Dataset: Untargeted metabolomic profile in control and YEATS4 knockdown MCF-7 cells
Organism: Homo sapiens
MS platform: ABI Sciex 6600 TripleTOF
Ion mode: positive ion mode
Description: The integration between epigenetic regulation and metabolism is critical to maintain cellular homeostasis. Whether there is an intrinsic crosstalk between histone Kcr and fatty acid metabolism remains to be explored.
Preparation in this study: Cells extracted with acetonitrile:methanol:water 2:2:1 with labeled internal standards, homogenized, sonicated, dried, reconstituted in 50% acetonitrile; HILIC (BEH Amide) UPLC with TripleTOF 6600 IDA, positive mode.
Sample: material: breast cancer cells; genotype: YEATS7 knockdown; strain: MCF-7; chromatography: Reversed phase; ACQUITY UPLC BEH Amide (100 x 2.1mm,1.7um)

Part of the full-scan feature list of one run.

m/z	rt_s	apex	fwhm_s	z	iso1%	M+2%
355.088	363	1.5e3	8	-	-	-
962.390	364	1.3e4	4	1	54	20
356.091	364	1.1e4	3	-	-	-
619.214	364	7.8e3	4	1	30	-
940.393	364	7.1e3	4	1	53	-
189.093	364	6.6e3	4	-	-	-
746.793	364	5.2e3	3	1	31	-
546.210	364	4.6e3	5	-	-	-
923.389	364	4.0e3	3	-	-	-
971.386	364	2.6e3	4	-	-	-
489.678	364	2.5e3	3	-	-	-
674.261	364	2.5e3	3	-	-	-
978.361	364	2.5e3	4	-	-	-
779.338	364	2.3e3	3	-	-	-
397.664	364	1.8e3	4	-	-	-
670.269	364	1.6e3	4	-	-	-
661.262	364	1.6e3	3	-	-	-
308.104	364	1.6e3	10	-	-	-
159.655	364	1.6e3	3	-	-	-
654.773	364	1.3e4	3	-	-	-
361.224	364	1.3e4	4	1	20	-
794.831	364	9.5e3	3	-	-	-
956.376	364	9.4e3	3	-	-	-
1029.460	364	8.4e3	3	-	-	-
802.313	364	8.4e3	6	-	-	-
618.236	364	7.9e3	3	-	-	-
1067.419	364	7.8e3	3	-	-	-
663.264	364	6.3e3	3	-	-	-
125.004	364	6.2e3	4	-	-	-
783.331	364	5.3e3	3	-	-	-
199.043	364	3.9e3	3	-	-	-
1059.437	364	3.7e3	3	-	-	-
103.799	364	2.6e3	4	-	-	-
854.337	364	2.6e3	3	1	62	-
613.205	364	1.6e3	6	-	-	-
1155.432	364	1.6e3	4	-	-	-
405.650	365	1.1e4	4	2	26	-
240.108	365	8.6e3	4	-	-	-
522.225	365	8.1e3	4	-	-	-
526.219	365	8.0e3	3	-	-	-
261.614	365	5.0e3	4	-	-	-
442.140	365	4.9e3	4	-	-	-
420.115	365	3.9e3	3	-	-	-
535.570	365	3.1e3	4	-	-	-
801.318	365	2.8e3	3	-	-	-
441.195	365	2.3e3	6	-	-	-
323.125	365	2.2e3	4	-	-	-
656.279	365	2.0e3	3	-	-	-
343.095	365	1.6e3	5	-	-	-
643.196	365	1.6e3	5	-	-	-
594.226	365	1.6e3	6	-	-	-
683.277	365	1.6e3	6	-	-	-
283.121	366	1.1e4	5	-	-	-
545.198	366	7.6e3	4	-	-	-
898.308	366	4.5e3	4	-	-	-
266.108	366	4.2e3	3	-	-	-
640.198	366	3.3e3	4	-	-	-
383.083	366	3.2e3	6	-	-	-
536.184	366	2.8e3	7	-	-	-
217.115	366	2.8e3	17	-	-	-
707.281	366	2.7e3	4	-	-	-
992.418	366	2.5e3	3	-	-	-
563.212	366	2.4e3	5	-	-	-
804.320	366	2.0e3	3	-	-	-
561.175	366	1.6e3	5	-	-	-
573.712	366	1.6e3	4	-	-	-
274.101	366	1.6e3	7	-	-	-
1007.404	366	1.6e3	3	-	-	-
336.099	366	8.8e3	8	1	23	-
344.091	366	4.2e3	6	-	-	-
657.168	366	3.9e3	3	-	-	-
896.342	366	2.6e3	3	-	-	-
71.954	366	2.1e3	21	-	-	-
606.247	366	2.0e3	5	-	-	-
544.211	366	2.0e3	5	-	-	-
926.375	366	2.0e3	3	-	-	-
367.212	366	1.6e3	8	-	-	-
567.184	366	1.6e3	6	-	-	-
880.367	366	1.6e3	4	-	-	-
298.077	367	1.3e4	8	1	21	-
384.080	367	1.3e4	6	-	-	-
320.103	367	6.5e3	3	-	-	-
404.145	367	6.5e3	7	-	-	-
386.137	367	3.6e3	4	-	-	-
471.173	367	3.6e3	3	-	-	-
931.385	367	3.5e3	4	-	-	-
432.238	367	3.2e3	4	-	-	-
400.057	367	3.0e3	4	-	-	-
836.309	367	1.6e3	4	-	-	-
758.256	367	1.6e3	3	-	-	-
318.090	367	1.6e3	7	-	-	-
329.018	367	1.3e3	14	-	-	-
421.150	367	1.3e3	3	-	-	-
405.153	367	1.3e3	4	-	-	-
116.074	368	7.5e3	6	-	-	-
220.075	368	6.5e3	3	-	-	-
279.169	368	4.8e3	103	-	-	-
674.277	368	3.8e3	3	-	-	-
351.127	368	2.2e3	4	-	-	-
360.134	368	1.8e3	3	-	-	-
684.229	368	1.6e3	8	-	-	-
389.162	368	1.6e3	3	-	-	-
327.021	368	1.6e3	5	-	-	-
611.209	368	1.6e3	4	-	-	-
149.028	368	8.0e3	31	1	11	-
115.090	368	7.3e3	4	-	-	-
114.059	368	6.6e3	5	-	-	-
841.441	368	5.4e3	4	1	56	-
101.074	368	4.2e3	14	-	-	-
658.404	368	3.7e3	5	1	62	-
132.080	368	3.3e3	4	-	-	-
724.270	368	3.0e3	3	-	-	-
163.119	368	2.3e3	7	-	-	-
247.103	368	2.0e3	2	-	-	-
241.165	368	1.6e3	12	-	-	-
507.154	368	1.3e3	3	-	-	-
214.067	369	1.1e4	3	-	-	-
169.063	369	6.2e3	4	-	-	-
178.065	369	6.1e3	3	-	-	-
380.124	369	5.7e3	4	-	-	-
467.158	369	4.9e3	5	1	40	-
151.053	369	3.8e3	3	-	-	-
367.081	369	2.9e3	20	1	22	-
266.126	369	2.6e3	3	-	-	-
141.070	369	1.9e3	4	-	-	-
467.153	369	8.2e3	5	1	24	-
517.149	369	5.2e3	2	-	-	-
289.058	369	3.3e3	6	-	-	-
483.130	369	2.8e3	4	-	-	-
462.199	369	2.3e3	5	1	28	-
310.188	369	1.4e3	7	-	-	-
625.354	369	1.4e3	4	-	-	-
304.174	370	9.9e3	4	-	-	-
495.166	370	3.8e3	4	-	-	-
429.263	370	3.2e3	4	1	39	-
357.263	370	2.9e3	8	-	-	-
481.170	370	2.4e3	4	-	-	-
398.220	370	2.2e3	3	-	-	-
125.094	370	1.9e3	20	-	-	-
320.049	371	7.9e3	3	1	19	-
668.181	371	7.1e3	3	-	-	-
176.998	371	6.9e3	3	-	-	-
88.042	371	5.0e3	3	-	-	-
644.142	371	5.0e3	3	-	-	-
429.075	371	4.7e3	2	-	-	-
211.152	371	3.7e3	5	-	-	-
666.122	371	1.8e3	3	-	-	-
313.125	371	1.7e3	3	-	-	-
314.042	371	1.7e3	3	-	-	-
391.174	371	1.6e3	3	-	-	-
330.140	371	1.5e3	3	-	-	-
684.149	371	9.9e3	3	-	-	-
475.101	371	9.2e3	4	1	12	-
690.166	371	9.0e3	3	-	-	-
883.250	371	7.8e3	3	-	-	-
173.027	371	7.2e3	3	-	-	-
921.198	371	7.0e3	3	1	30	-
706.134	371	6.2e3	3	1	22	-
905.230	371	6.1e3	3	1	35	-
899.216	371	4.7e3	3	-	-	-
439.120	371	4.6e3	3	1	13	-
199.063	371	4.3e3	3	-	-	-
233.086	371	4.2e3	2	-	-	-
676.167	371	4.1e3	3	-	-	-
62.061	371	3.3e3	3	-	-	-
1158.247	371	2.9e3	3	-	-	-
413.772	371	2.1e3	5	-	-	-
965.167	372	1.0e4	3	-	-	-
943.183	372	9.4e3	3	1	27	-
949.191	372	6.6e3	3	1	33	-
927.209	372	5.9e3	4	-	-	-
712.147	372	4.9e3	4	1	35	-
734.135	372	4.9e3	3	1	20	-
728.119	372	4.5e3	4	-	-	-
497.085	372	3.2e3	4	-	-	-
1180.229	372	3.0e3	3	-	-	-
698.152	372	3.0e3	3	-	-	-
826.541	372	2.0e3	6	1	48	-
404.129	372	1.9e3	3	-	-	-
959.157	372	1.9e3	3	-	-	-
701.883	372	1.7e3	3	2	136	-
402.233	372	1.6e3	4	-	-	-
1196.195	372	1.6e3	3	-	-	-
449.223	372	1.5e3	3	-	-	-
112.090	372	1.4e3	7	-	-	-
83.063	373	1.1e4	20	-	-	-
93.047	373	7.3e3	12	-	-	-
95.063	373	5.8e3	7	-	-	-
971.182	373	5.1e3	4	1	27	-
361.224	373	4.7e3	3	-	-	-
251.133	373	4.4e3	8	-	-	-
384.202	373	2.9e3	5	-	-	-
987.154	373	2.3e3	3	-	-	-
591.328	373	1.5e3	4	2	51	-
808.182	373	2.7e3	3	1	41	-
147.617	373	2.1e3	4	-	-	-
129.661	373	1.6e3	10	-	-	-
333.074	374	1.3e4	4	1	15	-
293.096	374	4.8e3	3	-	-	-
480.132	374	3.6e3	3	-	-	-
285.080	374	3.2e3	3	-	-	-
256.102	374	1.9e3	3	-	-	-
447.187	374	1.7e3	3	-	-	-
203.056	374	1.6e3	6	-	-	-
502.117	374	1.3e3	3	-	-	-
192.030	375	2.7e3	5	-	-	-
355.056	375	2.5e3	4	-	-	-
587.348	375	1.3e3	3	2	58	-
347.168	375	1.3e3	3	-	-	-
214.067	375	6.4e3	5	-	-	-
186.014	375	6.2e3	6	-	-	-
362.099	375	4.2e3	8	-	-	-
312.128	375	3.6e3	3	-	-	-
161.097	375	2.9e3	3	-	-	-
445.150	375	2.6e3	3	-	-	-
369.229	375	1.7e3	7	-	-	-
407.194	375	1.4e3	4	-	-	-
246.189	376	9.3e3	5	-	-	-
429.176	376	5.2e3	3	1	24	-
317.195	376	5.2e3	3	-	-	-
418.258	376	5.1e3	4	-	-	-
645.828	376	3.0e3	3	2	72	-
603.275	377	2.1e3	3	-	-	-
493.111	378	4.0e3	5	-	-	-
166.058	378	1.6e3	18	-	-	-
142.037	378	1.4e3	5	-	-	-
702.422	378	1.4e3	5	1	58	-
604.274	378	1.3e3	3	-	-	-
291.076	378	1.3e4	4	1	21	10
653.148	378	1.1e4	5	1	47	21
637.183	378	9.5e3	5	1	34	-
307.163	378	8.7e3	4	-	-	-
177.039	378	8.5e3	5	-	-	-
659.164	378	7.5e3	5	1	29	20
289.060	378	5.1e3	19	-	-	-
144.016	378	4.0e3	3	-	-	-
688.145	378	2.7e3	3	1	49	-
164.023	378	2.3e3	4	-	-	-
982.227	378	2.3e3	4	-	-	-
960.250	378	1.8e3	3	-	-	-
288.077	378	1.7e3	7	-	-	-
1005.214	378	1.6e3	3	-	-	-
467.244	378	1.6e3	7	-	-	-
500.305	378	1.6e3	4	-	-	-
389.253	378	1.3e3	4	-	-	-
838.199	378	1.3e3	6	-	-	-
745.444	379	1.3e4	4	1	39	17
88.041	379	1.2e4	4	-	-	-
245.068	379	1.0e4	3	-	-	-
479.094	379	6.8e3	3	1	25	-
675.134	379	4.6e3	6	1	30	-
490.196	379	3.9e3	6	1	33	-
613.183	379	3.5e3	9	1	36	-
369.225	379	2.4e3	9	-	-	-
489.214	379	2.1e3	4	-	-	-
356.091	379	2.0e3	4	-	-	-
571.287	379	1.4e3	5	-	-	-
998.200	379	1.3e3	4	-	-	-
464.244	379	1.3e3	6	-	-	-
583.308	379	1.3e3	4	-	-	-
243.051	379	1.3e3	4	-	-	-
1026.201	379	1.3e3	6	-	-	-
343.136	379	1.2e4	6	1	18	-
391.234	379	4.4e3	4	-	-	-
247.103	379	3.2e3	4	-	-	-
171.997	379	2.8e3	5	-	-	-
152.075	379	1.9e3	28	-	-	-
414.178	379	1.8e3	3	-	-	-
537.190	379	1.8e3	5	-	-	-
323.115	379	1.7e3	4	-	-	-
264.117	379	1.6e3	4	-	-	-
326.129	379	1.5e3	4	-	-	-
611.222	379	1.5e3	3	-	-	-
1004.211	379	1.4e3	6	-	-	-
178.511	379	1.4e3	5	-	-	-
349.130	380	9.2e3	8	-	-	-
476.179	380	5.0e3	4	-	-	-
681.147	380	3.0e3	7	1	44	35
364.144	380	2.9e3	6	-	-	-
260.123	380	2.8e3	5	-	-	-
534.161	380	2.6e3	4	-	-	-
249.116	380	2.6e3	4	-	-	-
714.396	380	2.5e3	3	-	-	-
697.113	380	2.3e3	8	-	-	-
241.138	380	2.3e3	3	-	-	-
109.079	380	2.3e3	15	-	-	-
255.107	380	2.3e3	23	-	-	-
215.059	380	1.9e3	4	-	-	-
270.157	380	1.7e3	10	-	-	-
707.261	380	1.6e3	4	-	-	-
696.171	380	1.3e3	5	-	-	-
414.289	380	1.3e3	4	-	-	-
171.082	381	6.2e3	3	-	-	-
360.164	381	5.7e3	4	-	-	-
163.065	381	5.0e3	6	-	-	-
208.176	381	2.9e3	78	-	-	-
388.197	381	2.8e3	5	-	-	-
346.175	381	2.7e3	3	-	-	-
399.159	381	2.7e3	20	1	31	-
233.923	381	2.5e3	12	-	-	-
1059.599	381	2.5e3	3	-	-	-
169.139	381	2.2e3	27	-	-	-
464.141	381	2.1e3	3	-	-	-
201.023	381	1.9e3	9	-	-	-
382.096	381	1.9e3	4	-	-	-
462.199	381	1.7e3	5	-	-	-
1058.594	381	1.6e3	3	-	-	-
358.139	381	8.8e3	3	1	14	-
416.240	381	6.6e3	3	-	-	-
373.223	381	3.0e3	6	-	-	-
715.239	381	2.8e3	4	-	-	-
368.037	381	1.5e3	18	-	-	-
62.931	381	1.4e3	21	-	-	-
442.299	381	1.3e3	3	-	-	-
352.068	382	3.7e3	21	-	-	-
385.144	382	3.7e3	19	-	-	-
132.070	382	2.9e3	6	-	-	-
131.965	382	2.3e3	17	-	-	-
188.182	382	2.0e3	12	-	-	-
262.063	382	1.7e3	11	-	-	-
573.842	382	1.3e3	3	-	-	-
276.177	383	1.4e4	4	1	18	-
355.025	383	1.0e4	4	-	-	-
357.022	383	5.6e3	3	1	34	69
284.171	383	4.3e3	6	-	-	-
321.135	383	2.3e3	3	-	-	-
323.158	383	1.5e3	3	-	-	-
459.187	383	7.5e3	3	1	20	-
437.206	383	3.1e3	3	-	-	-
144.986	383	2.2e3	18	-	-	-
324.131	383	2.1e3	5	-	-	-
355.210	383	1.9e3	9	-	-	-
386.140	383	1.6e3	11	-	-	-
945.565	383	1.3e3	3	1	54	-
304.199	384	3.6e3	3	-	-	-
144.070	384	3.1e3	3	-	-	-
209.148	384	2.5e3	3	-	-	-
235.922	384	2.0e3	16	-	-	-
272.182	385	7.2e3	5	-	-	-
262.059	385	1.9e3	18	-	-	-
387.213	385	1.5e3	4	-	-	-
951.534	385	2.2e3	3	-	-	-
951.334	385	1.9e3	3	-	-	-
268.113	385	1.7e3	3	-	-	-
457.131	385	1.6e3	5	-	-	-
951.129	385	1.4e3	3	-	-	-
252.117	386	7.0e3	4	-	-	-
347.206	386	4.3e3	3	-	-	-
214.066	386	3.1e3	14	-	-	-
222.900	386	2.7e3	17	-	-	-
105.956	386	1.6e3	6	-	-	-
429.219	386	1.4e3	7	-	-	-
530.228	386	1.4e3	4	-	-	-
355.948	386	1.3e3	16	-	-	-
573.787	386	1.3e3	3	2	86	-
201.206	387	3.4e3	4	-	-	-
198.092	387	1.2e4	16	1	8	-
260.182	387	8.6e3	6	1	13	-
1059.938	387	2.6e3	4	-	-	-
393.176	387	2.5e3	4	-	-	-
132.080	387	2.2e3	13	-	-	-
1060.604	387	1.6e3	4	-	-	-
98.978	388	6.8e3	33	-	-	-
219.106	388	3.3e3	4	-	-	-
1060.279	388	2.2e3	3	-	-	-
1084.288	388	1.6e3	3	-	-	-
128.074	388	1.5e3	31	-	-	-
545.349	388	1.5e3	10	1	45	-
1083.286	388	1.5e3	3	3	185	-
387.203	389	3.4e3	4	-	-	-
103.958	389	2.8e3	20	-	-	-
759.441	389	2.7e3	5	1	53	-
474.277	389	2.0e3	10	1	21	-
889.028	389	1.6e3	5	-	-	-
187.078	389	1.6e3	4	-	-	-
888.777	389	1.4e3	7	2	81	-
314.184	389	1.4e3	14	-	-	-
227.110	389	4.6e3	4	-	-	-
380.226	389	2.5e3	5	2	32	-
362.099	389	2.1e3	7	-	-	-
807.429	389	1.8e3	8	1	51	-
1135.511	389	1.6e3	3	1	55	-
175.125	390	6.8e3	23	-	-	-
285.130	390	5.9e3	5	-	-	-
256.104	390	5.2e3	7	-	-	-
353.949	390	3.2e3	20	-	-	-
862.498	390	1.5e3	4	2	83	-
807.435	390	1.4e3	10	1	63	-
495.202	391	4.7e3	4	-	-	-
551.267	391	2.7e3	4	1	34	-
178.065	391	2.5e3	19	-	-	-
473.218	391	2.3e3	4	-	-	-
529.283	391	2.2e3	4	1	31	-
235.100	391	1.7e3	5	-	-	-
511.173	391	1.5e3	3	-	-	-
495.198	392	2.6e3	5	-	-	-
531.217	392	2.4e3	3	-	-	-
267.106	392	2.1e3	4	-	-	-
412.155	392	1.5e3	13	-	-	-
270.154	392	2.0e3	16	-	-	-
